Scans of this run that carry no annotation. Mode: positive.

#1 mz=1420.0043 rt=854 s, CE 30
strong (>30%): 149.6744 615.5341 616.5366
medium (5-30%): 241.5973

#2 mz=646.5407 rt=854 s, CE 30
strong (>30%): 78.0558 95.8697 307.3098 376.9420

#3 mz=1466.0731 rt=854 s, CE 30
strong (>30%): 160.0981 184.0739 215.1734

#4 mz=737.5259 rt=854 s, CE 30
strong (>30%): 92.0034 95.0856 196.1357 347.2624 495.2660 551.3247 552.3297 608.4006

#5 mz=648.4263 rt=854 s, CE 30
strong (>30%): 87.5828 118.4034 252.8873 387.7162 399.0959

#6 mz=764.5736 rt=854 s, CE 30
strong (>30%): 102.1277

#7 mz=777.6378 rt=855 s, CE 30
strong (>30%): 184.0733
medium (5-30%): 185.0765 186.0777

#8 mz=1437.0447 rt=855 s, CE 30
strong (>30%): 184.0732
medium (5-30%): 161.0852 488.3483 955.6207

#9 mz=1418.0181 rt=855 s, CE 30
strong (>30%): 611.5475 612.5439 613.5503
medium (5-30%): 205.9401 206.8960 361.9599

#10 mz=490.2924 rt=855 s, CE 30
strong (>30%): 57.3694 72.0442 183.4246 183.6749 340.8998

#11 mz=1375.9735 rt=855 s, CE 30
strong (>30%): 153.9012 277.9937 285.2435 979.3085

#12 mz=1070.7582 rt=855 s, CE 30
strong (>30%): 116.2798 127.3811 223.0591 238.3575 435.6458 697.8565

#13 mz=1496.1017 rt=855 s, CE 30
strong (>30%): 184.0723 603.5317 611.5399
medium (5-30%): 612.5438

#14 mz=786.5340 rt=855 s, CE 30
strong (>30%): 184.0733

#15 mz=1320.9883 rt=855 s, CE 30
strong (>30%): 400.3568 551.3279 607.3874 663.4550

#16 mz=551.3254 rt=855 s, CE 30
strong (>30%): 439.2033 495.2657
medium (5-30%): 327.0779 383.1407 496.2699 551.3286
weak (<5%): 440.2076

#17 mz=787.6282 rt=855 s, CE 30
strong (>30%): 184.0732
medium (5-30%): 185.0766

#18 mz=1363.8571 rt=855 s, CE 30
strong (>30%): 701.4067
medium (5-30%): 151.1090 174.1229 245.9658 302.0554 802.6797

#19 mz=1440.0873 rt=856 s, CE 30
strong (>30%): 184.0733
medium (5-30%): 173.2240 185.0776 620.1647

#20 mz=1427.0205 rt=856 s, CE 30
strong (>30%): 243.9273 269.6115 362.5382 508.4002 645.8481

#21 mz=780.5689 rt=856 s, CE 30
strong (>30%): 118.1224

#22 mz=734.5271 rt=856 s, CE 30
strong (>30%): 170.0579 184.0736 565.5210
medium (5-30%): 319.8938

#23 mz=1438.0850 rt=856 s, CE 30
strong (>30%): 184.0734
medium (5-30%): 156.8352 231.9462 1154.5756

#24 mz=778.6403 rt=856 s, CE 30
strong (>30%): 184.0732 185.0766
medium (5-30%): 116.1431 186.0777
weak (<5%): 86.0964

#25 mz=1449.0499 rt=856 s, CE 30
strong (>30%): 184.0733
medium (5-30%): 215.2231 545.4821 679.7774

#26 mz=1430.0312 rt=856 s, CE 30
strong (>30%): 154.9346 532.4684

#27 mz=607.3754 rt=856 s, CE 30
strong (>30%): 439.2032 495.2656
medium (5-30%): 383.1407 551.3283
weak (<5%): 496.2692

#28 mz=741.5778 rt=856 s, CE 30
strong (>30%): 250.2524 251.2566 570.5474
medium (5-30%): 135.0073 253.1190 482.4249 561.5430 571.5516

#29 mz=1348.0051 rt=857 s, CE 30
strong (>30%): 685.4353
medium (5-30%): 686.4387

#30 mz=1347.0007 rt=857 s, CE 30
strong (>30%): 685.4352
medium (5-30%): 497.2737 552.3364 553.3334 608.3953 609.3939
weak (<5%): 496.2671 551.3293 664.4562 665.4634

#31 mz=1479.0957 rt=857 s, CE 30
strong (>30%): 184.0730 190.2120 198.2411 306.2466

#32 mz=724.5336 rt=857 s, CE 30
strong (>30%): 126.8609 345.6644 552.3358 609.4004 635.0538 642.2217 664.5688

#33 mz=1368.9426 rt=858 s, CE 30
strong (>30%): 250.9336 267.7304 350.3276 495.2643 551.3278 607.3924 663.4462 1215.1062

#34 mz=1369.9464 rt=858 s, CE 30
strong (>30%): 495.2664 551.3304 607.3936 663.4536
medium (5-30%): 196.0691 372.3549

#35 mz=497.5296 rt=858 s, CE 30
strong (>30%): 71.0855 85.1008 97.1009 104.0757 111.1163 125.1315 338.2212 351.1864

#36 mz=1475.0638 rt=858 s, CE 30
strong (>30%): 184.0735 334.9130 459.2940 477.3656 597.4648 1434.7328
medium (5-30%): 409.7464

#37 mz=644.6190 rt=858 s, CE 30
strong (>30%): 83.0488 83.0857 89.0598 97.1011 111.1165 113.0596 133.0866 289.9424 469.0898 626.5977

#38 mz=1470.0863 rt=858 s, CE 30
strong (>30%): 577.5202 611.5391
medium (5-30%): 297.2152

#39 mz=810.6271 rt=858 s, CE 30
strong (>30%): 184.0733
medium (5-30%): 102.8803 170.0570 185.0761 400.4369 567.4913 568.6328 621.6045 641.5504

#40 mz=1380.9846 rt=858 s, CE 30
strong (>30%): 577.5172
medium (5-30%): 153.8749 264.8526 441.5393 475.1469 1021.0291

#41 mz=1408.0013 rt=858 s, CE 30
strong (>30%): 158.4723 166.9229 304.4397 603.5308 616.9709

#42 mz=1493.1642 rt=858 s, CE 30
strong (>30%): 184.0732
weak (<5%): 185.0778 775.6180

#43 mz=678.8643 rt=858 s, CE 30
strong (>30%): 73.6669 115.0866 180.0393 291.4619 607.4058

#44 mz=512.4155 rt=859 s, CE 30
strong (>30%): 89.0595 133.0858 135.9683 219.0984 327.2030

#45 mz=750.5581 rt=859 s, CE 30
strong (>30%): 88.1120
medium (5-30%): 184.0731

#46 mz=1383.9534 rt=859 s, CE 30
strong (>30%): 169.6415 188.3070 204.4728 204.6282 306.4665 513.6987

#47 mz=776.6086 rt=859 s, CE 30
strong (>30%): 184.0734
medium (5-30%): 185.0766
weak (<5%): 86.0963

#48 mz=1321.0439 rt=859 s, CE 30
strong (>30%): 495.2681 551.3290 552.3331 607.3929 608.3962 663.4554 664.4592
medium (5-30%): 157.0319 368.2782 496.2729

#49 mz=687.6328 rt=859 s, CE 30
strong (>30%): 113.0597 173.0811 325.2741
medium (5-30%): 83.0493

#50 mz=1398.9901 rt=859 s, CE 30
strong (>30%): 158.9949 244.0410 324.3015 371.9436

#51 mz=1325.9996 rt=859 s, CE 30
strong (>30%): 663.5552 664.5604 685.4355 686.4390
medium (5-30%): 495.2679 496.2689 551.3299 552.3303 607.3936
weak (<5%): 761.1425

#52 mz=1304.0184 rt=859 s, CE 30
strong (>30%): 495.2656 551.3284 607.3900 663.4495 663.5562
medium (5-30%): 439.2044 496.2686 552.3336 608.3953 664.5666

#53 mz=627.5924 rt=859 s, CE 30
strong (>30%): 85.1010 97.1007 111.1166 120.1578 139.1210 280.8141 314.8379 327.8837 341.3091

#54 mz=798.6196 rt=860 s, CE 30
strong (>30%): 184.0731 614.5439 615.5501 739.5416
medium (5-30%): 86.0964 146.9813 629.5525 738.5452 798.6216
weak (<5%): 593.5460

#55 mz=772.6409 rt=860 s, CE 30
strong (>30%): 184.0732
medium (5-30%): 95.0855 170.0578 185.0764 603.5342 631.5587
weak (<5%): 81.0699 96.0890 604.5421 630.5538

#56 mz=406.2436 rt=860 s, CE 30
strong (>30%): 61.7870 65.4335 71.3042 137.1315 138.1141 143.2073 170.3093 258.3911 292.7624

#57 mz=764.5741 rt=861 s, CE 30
strong (>30%): 102.1275

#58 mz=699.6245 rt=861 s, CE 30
strong (>30%): 79.8619 241.4921 266.1046 488.8120

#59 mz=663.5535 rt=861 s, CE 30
strong (>30%): 495.2656 551.3282 663.5569
medium (5-30%): 439.2031 496.2690 552.3318 607.3911
weak (<5%): 383.1410 440.2075 608.3940

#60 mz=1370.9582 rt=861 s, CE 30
strong (>30%): 296.7354 327.7720 354.3682 445.4582 594.5132 712.5390

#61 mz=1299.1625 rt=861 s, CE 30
strong (>30%): 173.0804
weak (<5%): 139.1487 153.1632 174.0835 385.2703 470.6850

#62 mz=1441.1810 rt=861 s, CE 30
strong (>30%): 184.0732
medium (5-30%): 179.1750 441.9217 607.8071 800.6147

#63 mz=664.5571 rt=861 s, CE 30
strong (>30%): 495.2655 496.2694 552.3318 664.5602
medium (5-30%): 439.2036 440.2068 497.2728 551.3291 608.3949
weak (<5%): 553.3365

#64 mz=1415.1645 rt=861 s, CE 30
strong (>30%): 184.0734
medium (5-30%): 149.3092 506.4506 774.6124

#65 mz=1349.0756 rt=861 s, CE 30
strong (>30%): 685.4364 686.4359 1147.3438 1328.2482

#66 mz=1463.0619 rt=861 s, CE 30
strong (>30%): 184.0739 577.5225 578.5256 603.5336 604.5430 617.5463 639.5320 763.5213 822.5931
medium (5-30%): 325.9870

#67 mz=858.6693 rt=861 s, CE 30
strong (>30%): 184.0733
medium (5-30%): 146.9819 675.5328 799.5324 800.6149
weak (<5%): 603.5356 676.5383

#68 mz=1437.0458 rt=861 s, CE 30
strong (>30%): 577.5167 578.5221 613.5203 796.5806
medium (5-30%): 184.0740 333.4105 737.5085 1213.0847 1218.2744

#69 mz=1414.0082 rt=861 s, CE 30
strong (>30%): 184.0727 259.9702 360.0816 427.8784 625.3642 1173.0603

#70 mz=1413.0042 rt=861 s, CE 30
strong (>30%): 211.4775 212.4440 630.5587

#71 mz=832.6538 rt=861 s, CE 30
strong (>30%): 184.0731
medium (5-30%): 774.5922
weak (<5%): 348.9564

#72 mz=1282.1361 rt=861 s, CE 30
strong (>30%): 173.0808
medium (5-30%): 174.0842 190.0726 233.1294 421.2866 559.5783

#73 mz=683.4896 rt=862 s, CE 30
strong (>30%): 73.6216 88.2614 102.1588 192.5639 200.6156 203.7653

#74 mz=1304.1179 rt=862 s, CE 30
strong (>30%): 663.5573
medium (5-30%): 495.2661 551.3283 607.3925 664.5673

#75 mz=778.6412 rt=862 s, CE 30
strong (>30%): 184.0732 185.0765
medium (5-30%): 186.0777

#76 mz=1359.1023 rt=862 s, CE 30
strong (>30%): 577.5198
medium (5-30%): 194.4189 200.4962 362.0258 578.5267

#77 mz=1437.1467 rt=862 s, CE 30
strong (>30%): 577.5140 578.5209 613.5158 737.5104 796.5853
medium (5-30%): 184.0735 591.5367 614.5458 738.5413 777.1989

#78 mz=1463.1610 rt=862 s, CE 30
strong (>30%): 184.0735 578.5212 604.5379 617.5506 639.5317 640.5364 763.5280 764.5228 822.6016 823.6021

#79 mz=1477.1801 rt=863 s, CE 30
strong (>30%): 184.0740
medium (5-30%): 697.6564

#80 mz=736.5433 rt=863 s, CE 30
strong (>30%): 92.2225 92.9259 116.4468 131.3397 375.1458

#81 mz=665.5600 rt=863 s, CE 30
strong (>30%): 496.2704 497.2726 553.3341 665.5635
medium (5-30%): 73.9516 440.2075 441.2102 495.2659 552.3293 609.3922

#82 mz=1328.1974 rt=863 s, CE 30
strong (>30%): 664.5500 685.4348 686.4429 687.4391 1136.9893

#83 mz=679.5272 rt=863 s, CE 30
strong (>30%): 495.2659 551.3292 607.3939 663.4555
medium (5-30%): 145.0809 163.8961 180.1193 436.5288

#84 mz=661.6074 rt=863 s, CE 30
strong (>30%): 113.0596 114.0631 119.0945 191.0803 340.2901 341.2974 372.4304 609.1690

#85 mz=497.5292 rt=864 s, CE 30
strong (>30%): 57.0699 71.0859 114.0425 192.1544 408.4760

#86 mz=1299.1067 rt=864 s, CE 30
strong (>30%): 173.0807
weak (<5%): 206.8778 379.6603 420.7233 664.3950 749.6605

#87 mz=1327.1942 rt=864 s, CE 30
strong (>30%): 171.9703 512.7194 1018.6192 1099.9922 1154.5261

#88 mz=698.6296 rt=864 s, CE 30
strong (>30%): 81.6556 85.0356 87.7765 105.4656 127.7940 228.3023 297.9718

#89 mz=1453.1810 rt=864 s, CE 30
strong (>30%): 184.0739 273.8282 364.8375 412.8925 779.7390

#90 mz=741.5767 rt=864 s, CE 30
strong (>30%): 100.1117 570.5443
medium (5-30%): 106.9527 164.0083 222.2211 310.7025

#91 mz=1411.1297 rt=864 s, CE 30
strong (>30%): 315.7946 627.0920 629.5555 839.8441 1158.9812 1378.8253

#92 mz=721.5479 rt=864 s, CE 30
strong (>30%): 145.0117 203.8805 362.2250 363.0381 451.7404 579.5244 580.5306

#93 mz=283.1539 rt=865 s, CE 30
strong (>30%): 50.6914 61.9352 139.4765

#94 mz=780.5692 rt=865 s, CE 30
strong (>30%): 118.1224 140.0680 184.0737
medium (5-30%): 126.9845 140.1048 185.0766 186.0765 569.3639 593.7515 615.4985

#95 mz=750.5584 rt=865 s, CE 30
strong (>30%): 88.1119
medium (5-30%): 184.0733
weak (<5%): 185.0771

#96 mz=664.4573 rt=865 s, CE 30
strong (>30%): 495.2657 496.2692 552.3321
medium (5-30%): 439.2039 440.2055 551.3292 604.5399 607.3935 608.3922
weak (<5%): 384.1430

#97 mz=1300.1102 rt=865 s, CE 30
strong (>30%): 173.0807
medium (5-30%): 228.9236 559.2119 635.8484

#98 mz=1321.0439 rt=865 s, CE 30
strong (>30%): 175.9435 236.2944 433.8306 652.5378 757.5350 1291.1188

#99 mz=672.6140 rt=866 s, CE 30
strong (>30%): 89.0594 113.0601 133.0859 184.0486
medium (5-30%): 143.1790

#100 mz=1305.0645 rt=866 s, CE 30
strong (>30%): 663.5596 664.5641
medium (5-30%): 161.8521 496.2676 607.3900 786.7957 980.7223
weak (<5%): 801.0985

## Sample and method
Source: Caenorhabditis elegans
Mass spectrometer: Thermo Orbitrap ID-X Tribrid
Study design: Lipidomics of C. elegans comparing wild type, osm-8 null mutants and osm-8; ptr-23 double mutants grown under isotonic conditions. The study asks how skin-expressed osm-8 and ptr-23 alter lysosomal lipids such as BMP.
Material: whole worms (day 1 adults)
Medium: NGM plates with OP50, 51 mM NaCl
Method: positive mode lipidomics, C18
Genotype: wild type
Time: day 1 adult
Study: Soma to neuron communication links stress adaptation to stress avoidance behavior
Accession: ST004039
